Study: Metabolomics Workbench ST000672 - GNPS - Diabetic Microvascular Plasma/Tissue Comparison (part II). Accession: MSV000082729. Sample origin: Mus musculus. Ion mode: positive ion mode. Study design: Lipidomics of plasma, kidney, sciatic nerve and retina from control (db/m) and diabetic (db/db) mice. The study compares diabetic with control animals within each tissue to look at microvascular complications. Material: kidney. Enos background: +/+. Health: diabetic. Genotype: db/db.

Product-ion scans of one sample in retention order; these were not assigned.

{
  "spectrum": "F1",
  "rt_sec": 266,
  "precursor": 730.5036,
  "masses": [730.495, 589.478, 630.408, 507.405, 712.486, 571.471, 184.071, 392.287, 149.023, 393.293],
  "heights": [999, 454, 125, 77, 55, 51, 36, 29, 29, 28]
}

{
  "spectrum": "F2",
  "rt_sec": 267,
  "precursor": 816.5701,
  "masses": [816.562, 798.556, 184.073, 782.565, 780.525, 639.494, 657.504, 341.305, 675.515, 728.484],
  "heights": [999, 321, 229, 181, 56, 41, 37, 28, 28, 26]
}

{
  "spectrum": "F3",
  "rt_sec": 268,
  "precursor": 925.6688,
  "masses": [838.556, 820.543, 184.071, 804.552, 625.509, 665.514, 802.544, 648.500, 840.572, 907.573],
  "heights": [999, 326, 184, 99, 53, 39, 35, 35, 34, 26]
}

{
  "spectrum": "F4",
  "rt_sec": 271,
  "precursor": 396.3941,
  "masses": [59.064, 396.394, 338.343, 321.320, 184.076, 303.292],
  "heights": [999, 854, 287, 41, 39, 21]
}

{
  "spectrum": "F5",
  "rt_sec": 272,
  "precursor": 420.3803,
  "masses": [385.348, 367.334, 403.362, 312.998, 420.387, 149.022, 184.071, 360.311, 325.038, 403.147],
  "heights": [999, 870, 503, 225, 179, 170, 136, 130, 123, 84]
}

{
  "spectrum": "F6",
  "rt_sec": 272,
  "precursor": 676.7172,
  "masses": [338.341, 339.346, 321.315, 322.319, 303.304, 304.307],
  "heights": [999, 996, 121, 114, 56, 52]
}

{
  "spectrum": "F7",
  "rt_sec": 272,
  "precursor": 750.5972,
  "masses": [413.266, 184.074, 360.324],
  "heights": [999, 35, 20]
}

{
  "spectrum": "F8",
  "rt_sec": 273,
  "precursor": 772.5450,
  "masses": [772.540, 184.074, 613.480, 597.485, 738.504, 654.410, 754.497, 313.274, 531.401, 736.484],
  "heights": [999, 142, 117, 99, 98, 89, 89, 59, 47, 29]
}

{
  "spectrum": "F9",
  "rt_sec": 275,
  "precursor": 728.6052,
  "masses": [391.283, 149.023, 184.073, 587.460, 279.160, 167.034, 261.148, 710.445, 710.497, 113.133],
  "heights": [999, 355, 183, 131, 115, 106, 40, 37, 37, 35]
}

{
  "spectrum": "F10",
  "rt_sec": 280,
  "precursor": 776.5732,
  "masses": [776.564, 758.556, 184.073, 635.466, 617.511, 635.511, 495.405, 733.435, 742.539, 740.505],
  "heights": [999, 383, 158, 103, 82, 76, 58, 30, 19, 18]
}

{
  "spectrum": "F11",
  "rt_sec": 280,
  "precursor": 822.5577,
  "masses": [822.554, 804.549, 184.073, 788.510, 663.491, 647.499, 681.502, 706.442, 786.504, 583.436],
  "heights": [999, 497, 174, 45, 45, 39, 29, 27, 15, 12]
}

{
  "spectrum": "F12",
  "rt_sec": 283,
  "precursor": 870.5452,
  "masses": [870.547, 580.359, 184.073, 626.364, 852.546, 811.487, 640.378, 812.539, 687.492, 782.564],
  "heights": [999, 184, 118, 95, 27, 14, 13, 12, 10, 9]
}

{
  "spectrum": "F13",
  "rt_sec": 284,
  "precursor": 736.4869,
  "masses": [736.483, 184.072, 595.459, 547.467, 413.267, 373.235, 392.287, 313.271, 185.074, 329.004],
  "heights": [999, 225, 179, 54, 44, 44, 36, 35, 34, 30]
}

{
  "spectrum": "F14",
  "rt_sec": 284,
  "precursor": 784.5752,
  "masses": [599.491, 598.487, 766.523, 184.073, 597.484, 625.502, 750.520, 313.273, 609.477, 314.275],
  "heights": [999, 257, 198, 146, 134, 78, 68, 41, 41, 39]
}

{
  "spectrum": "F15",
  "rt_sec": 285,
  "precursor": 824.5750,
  "masses": [824.570, 806.559, 184.073, 790.569, 778.535, 665.510, 788.536, 683.518, 482.358, 649.508],
  "heights": [999, 342, 207, 73, 39, 37, 28, 17, 8, 8]
}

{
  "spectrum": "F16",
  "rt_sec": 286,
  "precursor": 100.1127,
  "masses": [55.058, 100.114, 83.088, 58.069, 53.040, 53.011, 53.044],
  "heights": [999, 980, 968, 70, 34, 31, 28]
}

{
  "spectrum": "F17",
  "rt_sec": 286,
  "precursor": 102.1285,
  "masses": [102.128, 60.048, 60.084, 58.068, 74.099, 53.004],
  "heights": [999, 449, 322, 12, 11, 10]
}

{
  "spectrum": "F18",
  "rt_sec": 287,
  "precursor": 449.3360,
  "masses": [59.063, 184.073, 395.314, 406.257, 350.341, 366.225, 124.998, 341.307, 428.294, 350.230],
  "heights": [999, 605, 110, 78, 75, 56, 51, 47, 39, 30]
}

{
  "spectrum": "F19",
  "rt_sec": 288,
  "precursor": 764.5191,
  "masses": [764.514, 746.505, 623.496, 383.254, 605.484, 364.259, 184.073, 339.288, 385.272, 401.255],
  "heights": [999, 379, 274, 112, 51, 48, 43, 34, 25, 24]
}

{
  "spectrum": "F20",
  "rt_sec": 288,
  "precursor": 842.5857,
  "masses": [842.580, 824.573, 184.073, 808.573, 783.453, 659.462, 647.501, 806.559, 702.468, 742.506],
  "heights": [999, 180, 156, 62, 39, 32, 29, 23, 16, 14]
}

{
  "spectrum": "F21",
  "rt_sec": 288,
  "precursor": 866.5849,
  "masses": [866.582, 184.073, 848.569, 808.579, 790.565, 832.593, 600.503, 830.564, 688.454, 832.558],
  "heights": [999, 148, 126, 49, 23, 22, 14, 13, 13, 11]
}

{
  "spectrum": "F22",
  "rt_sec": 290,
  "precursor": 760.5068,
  "masses": [726.501, 760.500, 585.482, 742.506, 184.072, 601.479, 341.306, 742.567, 642.406, 724.488],
  "heights": [999, 909, 807, 645, 511, 508, 404, 399, 277, 133]
}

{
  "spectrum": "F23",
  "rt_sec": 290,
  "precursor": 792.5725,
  "masses": [792.571, 184.073, 597.484, 774.563, 758.563, 651.494, 662.433, 313.271, 439.342, 550.343],
  "heights": [999, 164, 113, 62, 33, 24, 16, 12, 8, 6]
}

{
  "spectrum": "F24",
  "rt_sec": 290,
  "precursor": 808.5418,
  "masses": [790.571, 623.500, 184.073, 399.251, 649.512, 337.274, 772.517, 185.074],
  "heights": [999, 592, 391, 49, 25, 23, 23, 22]
}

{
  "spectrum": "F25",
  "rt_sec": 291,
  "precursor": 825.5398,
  "masses": [807.567, 184.073, 791.573, 779.540, 185.075, 789.555, 666.520, 790.566, 684.519],
  "heights": [999, 765, 409, 186, 109, 99, 33, 22, 21]
}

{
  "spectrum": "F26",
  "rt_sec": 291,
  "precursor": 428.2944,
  "masses": [428.296, 357.786, 184.071, 336.762, 310.310, 216.173, 102.129, 88.114, 271.152, 327.347],
  "heights": [999, 670, 328, 327, 249, 229, 205, 170, 147, 107]
}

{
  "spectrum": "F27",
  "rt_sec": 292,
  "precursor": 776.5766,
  "masses": [776.573, 758.566, 184.073, 742.568, 635.470, 688.493, 635.522, 740.557, 601.512, 341.305],
  "heights": [999, 230, 216, 87, 16, 12, 11, 11, 11, 10]
}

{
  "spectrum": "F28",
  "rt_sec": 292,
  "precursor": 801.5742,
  "masses": [783.540, 642.516, 683.444, 660.524, 765.525, 184.073, 560.435, 520.409, 341.304, 624.507],
  "heights": [999, 710, 384, 314, 241, 241, 201, 140, 114, 100]
}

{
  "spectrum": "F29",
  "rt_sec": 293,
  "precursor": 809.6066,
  "masses": [791.571, 624.504, 184.073, 623.502, 185.077, 339.289, 549.485, 792.510, 340.293, 773.518],
  "heights": [999, 880, 311, 152, 50, 35, 33, 32, 29, 20]
}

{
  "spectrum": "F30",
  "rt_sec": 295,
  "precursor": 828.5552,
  "masses": [828.550, 810.535, 769.476, 645.480, 625.514, 643.521, 184.073, 794.567, 341.303, 551.494],
  "heights": [999, 157, 117, 97, 73, 72, 62, 38, 26, 16]
}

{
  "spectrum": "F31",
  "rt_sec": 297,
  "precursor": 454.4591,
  "masses": [413.266, 437.432, 454.459, 88.114, 313.275, 301.138, 184.074],
  "heights": [999, 407, 157, 115, 37, 35, 31]
}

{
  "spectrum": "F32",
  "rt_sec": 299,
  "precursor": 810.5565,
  "masses": [625.508, 792.577, 184.073, 624.501, 623.502, 669.533, 793.519, 651.507, 341.303, 185.076],
  "heights": [999, 967, 407, 399, 139, 85, 52, 50, 47, 36]
}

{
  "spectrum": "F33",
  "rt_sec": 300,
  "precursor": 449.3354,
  "masses": [449.335, 59.064, 184.074, 350.344, 395.318, 388.240, 332.210],
  "heights": [999, 489, 113, 45, 26, 13, 12]
}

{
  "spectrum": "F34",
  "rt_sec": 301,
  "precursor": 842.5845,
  "masses": [842.580, 184.073, 824.572, 603.531, 808.580, 702.458, 784.560, 806.565, 839.896, 662.435],
  "heights": [999, 146, 132, 33, 29, 12, 12, 11, 9, 7]
}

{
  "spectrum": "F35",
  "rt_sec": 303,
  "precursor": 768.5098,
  "masses": [627.508, 750.529, 184.073, 734.506, 692.453, 609.460, 732.486, 341.304, 343.220, 609.510],
  "heights": [999, 542, 411, 214, 115, 104, 90, 86, 83, 70]
}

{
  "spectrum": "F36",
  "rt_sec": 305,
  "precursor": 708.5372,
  "masses": [708.536, 673.500, 184.074, 341.308, 567.434, 315.196, 691.475, 389.243, 699.909, 639.505],
  "heights": [999, 238, 155, 120, 98, 47, 40, 36, 31, 30]
}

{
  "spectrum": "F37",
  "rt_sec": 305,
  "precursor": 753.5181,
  "masses": [753.513, 184.073, 597.481, 262.049, 612.463, 185.076, 313.271, 744.421, 612.498, 735.524],
  "heights": [999, 128, 111, 55, 29, 20, 19, 17, 14, 10]
}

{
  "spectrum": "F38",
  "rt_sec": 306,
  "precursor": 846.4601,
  "masses": [759.421, 846.458, 184.073, 367.193, 623.503, 787.487, 828.604, 663.487, 680.426, 828.521],
  "heights": [999, 997, 369, 303, 225, 172, 124, 105, 103, 65]
}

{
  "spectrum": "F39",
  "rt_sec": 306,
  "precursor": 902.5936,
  "masses": [625.513, 885.546, 815.550, 624.508, 623.511, 339.287, 844.595, 184.073],
  "heights": [999, 160, 38, 34, 33, 31, 28, 28]
}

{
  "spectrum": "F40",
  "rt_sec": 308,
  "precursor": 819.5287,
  "masses": [801.579, 785.585, 184.074, 624.503, 783.566, 185.077, 731.502, 623.501, 784.582, 802.585],
  "heights": [999, 747, 604, 269, 118, 99, 55, 42, 36, 32]
}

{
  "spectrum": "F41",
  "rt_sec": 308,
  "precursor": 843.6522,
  "masses": [184.073, 825.579, 809.582, 185.077, 807.570, 755.499, 826.547, 840.901, 769.514],
  "heights": [999, 996, 533, 130, 96, 64, 56, 37, 33]
}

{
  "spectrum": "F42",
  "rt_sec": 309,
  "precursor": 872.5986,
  "masses": [814.555, 628.533, 184.072, 855.542, 785.499, 600.506, 854.537, 785.428, 627.528, 784.568],
  "heights": [999, 614, 387, 212, 172, 142, 133, 102, 97, 89]
}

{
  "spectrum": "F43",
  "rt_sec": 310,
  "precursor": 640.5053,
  "masses": [605.473, 293.212, 313.271, 640.507, 367.231, 184.072, 505.383, 623.488, 567.323, 523.406],
  "heights": [999, 291, 274, 236, 117, 87, 70, 65, 33, 32]
}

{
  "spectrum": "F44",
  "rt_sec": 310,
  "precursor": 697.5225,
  "masses": [697.518, 638.447, 514.457, 524.466, 695.302, 688.938, 477.341, 477.363, 667.405, 184.075],
  "heights": [999, 274, 217, 24, 14, 13, 9, 9, 9, 7]
}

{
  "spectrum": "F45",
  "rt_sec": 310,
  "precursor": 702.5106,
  "masses": [184.073, 185.076, 684.547, 125.000, 700.315],
  "heights": [999, 222, 53, 39, 27]
}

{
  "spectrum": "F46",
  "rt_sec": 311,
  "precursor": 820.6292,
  "masses": [184.073, 802.579, 786.586, 625.512, 185.076, 784.567, 762.503, 817.934, 761.464, 186.078],
  "heights": [999, 826, 468, 226, 116, 91, 51, 40, 34, 33]
}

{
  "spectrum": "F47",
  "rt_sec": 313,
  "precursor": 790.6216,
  "masses": [649.513, 790.621, 647.498, 184.073, 772.541, 601.510, 496.339, 773.522, 756.545, 703.568],
  "heights": [999, 978, 470, 422, 274, 179, 100, 99, 64, 60]
}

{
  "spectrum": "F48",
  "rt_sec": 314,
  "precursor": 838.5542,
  "masses": [838.552, 820.544, 184.073, 804.548, 802.533, 222.089, 835.872, 296.124, 496.337, 478.327],
  "heights": [999, 427, 327, 209, 102, 20, 15, 14, 14, 13]
}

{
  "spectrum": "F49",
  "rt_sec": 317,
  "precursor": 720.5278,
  "masses": [720.532, 184.073, 500.482, 518.487, 690.991, 680.424, 691.498, 519.500, 501.481, 461.785],
  "heights": [999, 93, 92, 79, 62, 34, 27, 20, 18, 14]
}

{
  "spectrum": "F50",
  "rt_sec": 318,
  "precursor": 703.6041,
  "masses": [184.073, 185.076, 186.077, 685.551, 125.000, 701.315, 86.098],
  "heights": [999, 532, 273, 93, 55, 52, 22]
}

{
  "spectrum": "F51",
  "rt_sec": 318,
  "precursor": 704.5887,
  "masses": [184.073, 185.076, 186.077, 686.555, 187.080, 125.000, 702.321],
  "heights": [999, 455, 370, 58, 55, 33, 31]
}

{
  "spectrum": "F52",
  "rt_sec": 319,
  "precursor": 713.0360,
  "masses": [701.551, 702.554, 713.040, 184.073, 664.463, 540.474, 665.459, 541.477, 703.566, 665.495],
  "heights": [999, 937, 766, 684, 444, 373, 314, 308, 103, 101]
}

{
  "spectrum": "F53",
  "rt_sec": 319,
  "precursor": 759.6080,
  "masses": [701.555, 184.073, 618.514],
  "heights": [999, 290, 72]
}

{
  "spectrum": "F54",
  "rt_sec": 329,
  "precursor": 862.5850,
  "masses": [804.548, 862.582, 585.518, 184.072, 677.546, 845.552],
  "heights": [999, 436, 173, 121, 77, 75]
}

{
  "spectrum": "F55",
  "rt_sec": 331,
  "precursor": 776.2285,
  "masses": [776.228, 184.073, 371.100, 355.069, 429.086, 591.526, 445.120, 689.555, 281.050, 341.017],
  "heights": [999, 906, 380, 374, 253, 244, 236, 200, 168, 162]
}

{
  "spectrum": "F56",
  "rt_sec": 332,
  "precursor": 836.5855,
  "masses": [778.534, 651.530, 184.073, 695.497, 818.599, 625.513, 749.439],
  "heights": [999, 668, 292, 276, 276, 45, 43]
}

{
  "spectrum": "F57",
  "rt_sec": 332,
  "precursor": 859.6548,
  "masses": [859.658, 625.515, 184.074, 801.574, 623.504, 841.565, 842.503, 623.481, 624.503, 842.539],
  "heights": [999, 189, 130, 82, 58, 32, 29, 21, 17, 14]
}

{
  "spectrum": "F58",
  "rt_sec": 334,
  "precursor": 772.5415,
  "masses": [772.538, 599.500, 361.273, 502.289, 184.073, 577.515, 755.516, 631.491, 313.271, 587.523],
  "heights": [999, 446, 101, 95, 83, 59, 55, 35, 32, 26]
}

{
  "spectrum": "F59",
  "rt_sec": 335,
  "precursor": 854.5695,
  "masses": [854.563, 577.516, 184.073, 837.541, 851.837, 766.536, 836.604, 625.515],
  "heights": [999, 290, 161, 34, 7, 7, 6, 6]
}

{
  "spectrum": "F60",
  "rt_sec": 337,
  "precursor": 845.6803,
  "masses": [184.073, 827.589, 811.594, 828.544, 577.516, 785.569, 185.076, 621.492, 787.600, 785.486],
  "heights": [999, 562, 267, 173, 142, 132, 84, 67, 61, 53]
}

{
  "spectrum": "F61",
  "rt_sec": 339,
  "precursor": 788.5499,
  "masses": [788.546, 647.500, 184.074, 730.534, 603.530, 770.571],
  "heights": [999, 342, 176, 151, 61, 8]
}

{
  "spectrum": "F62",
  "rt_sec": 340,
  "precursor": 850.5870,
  "masses": [850.586, 832.579, 184.073, 792.553, 600.500, 790.569, 651.531, 833.557, 816.587, 599.500],
  "heights": [999, 218, 166, 23, 22, 18, 17, 9, 9, 7]
}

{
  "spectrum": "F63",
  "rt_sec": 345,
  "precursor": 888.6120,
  "masses": [628.534, 830.564, 627.530, 341.303, 184.073, 342.307, 703.562],
  "heights": [999, 604, 168, 66, 60, 54, 27]
}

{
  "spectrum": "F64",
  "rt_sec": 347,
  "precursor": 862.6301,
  "masses": [804.544, 844.609, 520.505, 677.548, 264.268, 184.074, 502.495, 538.516, 682.565, 627.541],
  "heights": [999, 863, 768, 334, 253, 130, 115, 102, 35, 30]
}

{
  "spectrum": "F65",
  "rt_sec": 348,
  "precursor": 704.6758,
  "masses": [184.073, 185.075, 686.563, 125.000, 702.329, 184.961, 86.098, 184.857, 166.063],
  "heights": [999, 433, 195, 116, 79, 62, 42, 38, 24]
}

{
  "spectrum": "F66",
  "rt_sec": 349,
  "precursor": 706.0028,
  "masses": [184.073, 185.076, 186.078, 125.000, 687.568, 86.097],
  "heights": [999, 326, 152, 46, 40, 22]
}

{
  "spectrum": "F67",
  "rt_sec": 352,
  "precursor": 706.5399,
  "masses": [184.073, 185.076, 186.077, 688.568, 187.080, 125.000, 704.322],
  "heights": [999, 417, 343, 54, 50, 32, 32]
}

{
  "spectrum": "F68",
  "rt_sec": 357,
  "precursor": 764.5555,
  "masses": [764.546, 623.499, 184.073, 337.273, 762.111],
  "heights": [999, 634, 296, 52, 17]
}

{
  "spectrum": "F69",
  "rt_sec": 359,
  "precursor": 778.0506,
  "masses": [184.074, 595.463, 637.504, 636.511, 732.535, 719.454, 185.076, 636.489, 623.492, 637.538],
  "heights": [999, 446, 373, 280, 218, 144, 124, 123, 117, 110]
}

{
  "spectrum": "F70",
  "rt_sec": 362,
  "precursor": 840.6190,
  "masses": [782.562, 184.073, 655.553, 654.553],
  "heights": [999, 210, 137, 24]
}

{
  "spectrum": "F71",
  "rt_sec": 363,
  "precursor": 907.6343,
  "masses": [806.560, 630.550, 184.074, 807.562, 629.549, 890.575, 623.503, 808.566],
  "heights": [999, 485, 189, 96, 90, 85, 63, 56]
}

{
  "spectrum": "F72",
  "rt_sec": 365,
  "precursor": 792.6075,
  "masses": [184.073, 651.521, 623.497, 185.076, 650.520, 649.510, 603.523, 760.574, 186.078],
  "heights": [999, 876, 360, 160, 66, 55, 53, 42, 40]
}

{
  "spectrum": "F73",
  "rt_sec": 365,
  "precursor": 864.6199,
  "masses": [806.563, 864.616, 184.073, 679.564],
  "heights": [999, 236, 105, 23]
}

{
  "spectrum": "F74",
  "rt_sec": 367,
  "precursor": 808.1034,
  "masses": [184.073, 185.076, 125.000, 804.984, 86.098],
  "heights": [999, 215, 61, 37, 24]
}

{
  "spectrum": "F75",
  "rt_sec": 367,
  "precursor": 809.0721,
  "masses": [184.073, 185.076, 186.077, 125.000, 805.990, 86.098],
  "heights": [999, 292, 113, 48, 37, 21]
}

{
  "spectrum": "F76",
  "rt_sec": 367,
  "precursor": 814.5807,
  "masses": [806.562, 629.544, 673.510, 184.072, 627.526],
  "heights": [999, 873, 259, 134, 23]
}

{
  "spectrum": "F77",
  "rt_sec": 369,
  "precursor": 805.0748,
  "masses": [184.072, 782.563, 621.476, 784.571, 746.474, 783.560, 745.477, 745.505, 785.555, 783.587],
  "heights": [999, 314, 265, 221, 197, 192, 137, 135, 127, 107]
}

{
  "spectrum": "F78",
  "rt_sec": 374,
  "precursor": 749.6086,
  "masses": [749.609, 184.073, 608.509, 362.275, 389.264, 361.273, 388.254, 185.077, 125.001, 360.260],
  "heights": [999, 276, 61, 41, 34, 34, 24, 21, 12, 9]
}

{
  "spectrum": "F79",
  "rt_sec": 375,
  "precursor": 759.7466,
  "masses": [184.073, 185.075, 757.148, 125.000, 184.962, 86.099, 497.340, 184.856, 166.062, 576.502],
  "heights": [999, 408, 143, 116, 50, 44, 28, 26, 25, 24]
}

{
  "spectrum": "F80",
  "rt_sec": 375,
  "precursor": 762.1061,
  "masses": [184.073, 185.075, 186.077, 759.563, 187.080, 125.001, 600.552],
  "heights": [999, 444, 329, 70, 63, 40, 24]
}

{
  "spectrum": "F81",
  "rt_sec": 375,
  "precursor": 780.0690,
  "masses": [759.566, 184.072, 758.568, 760.570, 721.481, 597.483, 185.075, 623.495, 575.508, 146.980],
  "heights": [999, 845, 629, 386, 230, 215, 101, 39, 27, 23]
}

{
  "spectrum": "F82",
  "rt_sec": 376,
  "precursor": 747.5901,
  "masses": [747.590, 184.073, 386.272, 604.533, 720.561, 606.496, 363.250, 362.246, 385.269, 745.209],
  "heights": [999, 304, 22, 21, 21, 20, 19, 16, 13, 10]
}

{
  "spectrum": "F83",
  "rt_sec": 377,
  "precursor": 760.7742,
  "masses": [184.073, 185.076, 186.077, 758.142, 125.000, 86.098],
  "heights": [999, 523, 272, 98, 70, 27]
}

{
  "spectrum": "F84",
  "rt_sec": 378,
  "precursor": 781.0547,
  "masses": [184.071, 722.478, 721.475, 598.484, 597.480, 759.560, 758.575, 760.573, 575.504, 758.549],
  "heights": [999, 811, 532, 487, 477, 202, 186, 146, 133, 132]
}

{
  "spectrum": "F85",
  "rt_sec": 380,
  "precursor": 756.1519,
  "masses": [184.073, 185.073, 615.530, 615.497],
  "heights": [999, 78, 37, 33]
}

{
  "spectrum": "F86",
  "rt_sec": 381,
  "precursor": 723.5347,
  "masses": [360.261, 359.257, 582.493, 364.260, 365.264, 184.073, 185.076, 186.077, 705.498, 483.263],
  "heights": [999, 839, 663, 561, 558, 366, 140, 124, 116, 74]
}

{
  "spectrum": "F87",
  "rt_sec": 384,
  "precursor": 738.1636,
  "masses": [597.484, 575.495, 184.074, 695.454, 623.491, 576.506, 600.496, 599.495, 716.507, 601.503],
  "heights": [999, 556, 328, 229, 185, 182, 112, 112, 98, 95]
}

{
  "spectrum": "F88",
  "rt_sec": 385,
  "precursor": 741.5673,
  "masses": [600.502, 599.500, 313.273, 314.277],
  "heights": [999, 184, 126, 110]
}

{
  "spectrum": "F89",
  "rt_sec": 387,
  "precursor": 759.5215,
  "masses": [184.073, 185.076, 757.143, 125.000, 86.098],
  "heights": [999, 316, 80, 59, 21]
}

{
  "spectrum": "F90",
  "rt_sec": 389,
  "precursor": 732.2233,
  "masses": [184.074, 185.077, 714.600, 125.000],
  "heights": [999, 110, 35, 27]
}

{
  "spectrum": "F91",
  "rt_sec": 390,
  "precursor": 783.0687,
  "masses": [184.074, 185.076, 783.069, 125.000],
  "heights": [999, 75, 38, 24]
}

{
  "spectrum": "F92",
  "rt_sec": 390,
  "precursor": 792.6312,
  "masses": [184.072, 790.058, 651.529, 125.000, 184.858, 482.358, 185.065, 185.168, 184.966, 86.098],
  "heights": [999, 261, 186, 149, 95, 86, 82, 73, 60, 59]
}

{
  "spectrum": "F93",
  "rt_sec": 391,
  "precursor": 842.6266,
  "masses": [701.544, 784.580, 657.581, 184.075, 656.570, 759.578, 415.325, 602.530, 782.523, 701.492],
  "heights": [999, 778, 421, 204, 116, 71, 63, 51, 40, 36]
}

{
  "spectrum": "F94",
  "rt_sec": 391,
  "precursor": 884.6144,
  "masses": [884.612, 629.536, 628.537, 184.071, 770.548, 784.585, 627.535, 867.640, 770.597, 785.583],
  "heights": [999, 145, 142, 107, 107, 39, 36, 34, 30, 24]
}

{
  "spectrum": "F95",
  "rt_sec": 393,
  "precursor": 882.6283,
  "masses": [627.530, 882.617, 768.547, 341.305, 864.605],
  "heights": [999, 692, 481, 78, 37]
}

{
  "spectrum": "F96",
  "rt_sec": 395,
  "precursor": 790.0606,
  "masses": [649.514, 605.545, 184.072],
  "heights": [999, 622, 193]
}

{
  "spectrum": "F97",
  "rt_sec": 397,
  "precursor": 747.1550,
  "masses": [184.073, 735.564, 734.570, 185.076, 736.576, 742.560, 734.534, 601.504, 186.081, 478.328],
  "heights": [999, 325, 214, 191, 181, 105, 93, 73, 73, 70]
}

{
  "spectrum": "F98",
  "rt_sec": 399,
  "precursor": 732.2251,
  "masses": [184.073, 591.524, 185.076, 590.520, 714.596],
  "heights": [999, 162, 91, 82, 26]
}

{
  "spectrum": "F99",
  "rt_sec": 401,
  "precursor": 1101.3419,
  "masses": [734.566, 735.564, 184.076, 614.606, 734.610, 724.513],
  "heights": [999, 116, 103, 30, 29, 25]
}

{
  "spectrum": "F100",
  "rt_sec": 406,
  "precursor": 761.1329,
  "masses": [184.073, 185.075, 125.000, 759.148, 86.098, 758.153],
  "heights": [999, 144, 72, 48, 32, 29]
}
